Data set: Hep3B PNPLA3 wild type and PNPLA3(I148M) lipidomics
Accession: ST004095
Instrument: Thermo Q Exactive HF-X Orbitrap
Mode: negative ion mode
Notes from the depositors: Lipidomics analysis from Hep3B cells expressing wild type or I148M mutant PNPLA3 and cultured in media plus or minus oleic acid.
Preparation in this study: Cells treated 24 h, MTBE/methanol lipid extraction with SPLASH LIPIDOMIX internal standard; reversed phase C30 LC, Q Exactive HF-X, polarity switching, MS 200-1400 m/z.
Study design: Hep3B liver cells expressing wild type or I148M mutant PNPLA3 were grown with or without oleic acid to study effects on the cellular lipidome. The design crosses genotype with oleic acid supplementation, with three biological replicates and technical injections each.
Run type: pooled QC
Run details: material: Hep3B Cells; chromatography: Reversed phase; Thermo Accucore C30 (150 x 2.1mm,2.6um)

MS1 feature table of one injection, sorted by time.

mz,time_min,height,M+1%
764.6396,18.18,1.9e5,56
666.6412,18.18,1.4e5,41
734.6291,18.18,6.9e4,-
743.6329,18.18,3.7e4,-
696.6516,18.20,2.7e5,41
878.6653,18.20,5.9e4,68
684.4560,18.20,4.5e4,-
1391.8990,18.21,7.4e4,81
1420.9352,18.23,9.5e4,-
236.9299,18.24,1.4e5,-
1553.8874,18.29,4.9e4,61
1485.8996,18.31,5.3e4,63
1417.9141,18.32,1.4e5,109
698.6226,18.32,7.6e4,68
697.4634,18.32,6.5e4,90
1445.9453,18.34,1.9e5,83
248.9481,18.34,4.3e4,-
1467.9284,18.34,4.2e4,69
696.6518,18.37,1.8e5,53
764.6398,18.37,7.6e4,51
214.4502,18.40,4.3e4,-
1443.9305,18.41,1.6e5,95
1065.8115,18.41,6.1e4,92
1511.9168,18.41,5.6e4,86
1579.9022,18.41,4.5e4,68
762.6005,18.43,1.9e5,-
1471.9625,18.43,1.3e5,98
706.6723,18.43,1.0e5,50
710.4712,18.43,8.2e4,85
942.7175,18.43,7.1e4,70
1013.7792,18.43,7.0e4,53
1357.9169,18.43,4.1e4,-
887.7225,18.44,2.8e5,69
1039.7949,18.47,2.1e5,70
1383.9319,18.47,1.1e5,77
842.6658,18.49,5.0e4,71
820.7403,18.50,6.6e4,45
249.0331,18.50,5.4e4,-
537.5252,18.52,2.4e5,40
248.8887,18.52,5.3e4,-
248.9482,18.52,4.4e4,-
1450.9722,18.53,1.0e5,-
1469.9460,18.53,8.3e4,107
723.4784,18.56,4.4e4,112
1409.9493,18.58,1.6e5,85
917.7051,18.58,7.1e4,37
955.7100,18.58,3.9e4,-
721.5868,18.58,3.8e4,-
748.6456,18.59,2.7e5,54
670.6283,18.59,5.2e4,-
795.6353,18.59,5.2e4,-
1393.9143,18.61,1.0e5,70
1345.9164,18.61,9.4e4,90
874.6920,18.64,5.1e4,-
676.6625,18.65,5.3e4,-
916.7021,18.67,1.3e5,-
712.6383,18.67,1.2e5,-
890.6863,18.67,8.8e4,55
739.6578,18.67,6.8e4,45
1497.9751,18.67,6.6e4,80
836.6449,18.67,4.5e4,-
1435.9671,18.68,9.3e4,90
839.6185,18.68,8.0e4,-
1487.9184,18.70,9.4e4,-
698.4711,18.70,8.8e4,89
1419.9302,18.71,2.7e5,84
848.6748,18.71,6.4e4,-
1555.9050,18.71,5.9e4,70
1012.8160,18.71,4.2e4,-
1488.9203,18.74,7.4e4,-
249.0298,18.76,4.2e4,-
748.6188,18.77,4.7e4,-
551.5409,18.79,2.0e5,-
820.7410,18.79,5.7e4,47
1495.9608,18.79,4.4e4,98
1649.9075,18.79,4.1e4,84
1474.9825,18.80,2.3e5,-
1513.9328,18.80,1.3e5,81
1581.9221,18.80,7.7e4,86
727.5998,18.80,5.2e4,-
1508.9223,18.80,3.9e4,-
711.4794,18.82,1.2e5,89
473.2825,18.82,8.9e4,-
846.7557,18.82,5.8e4,51
1011.8113,18.82,4.9e4,-
747.6160,18.83,2.0e5,-
834.7561,18.83,1.0e5,58
1473.9762,18.84,3.0e5,-
737.5805,18.84,9.0e4,-
856.6801,18.84,7.4e4,-
840.6213,18.84,5.2e4,-
629.4430,18.86,4.9e4,-
720.5899,18.86,4.9e4,-
462.3225,18.86,3.9e4,-
1385.9487,18.87,1.0e5,80
552.5443,18.87,9.7e4,23
587.4714,18.87,4.2e4,-
773.6417,18.87,3.9e4,-
735.5817,18.89,2.3e5,-
859.5890,18.89,2.3e5,66
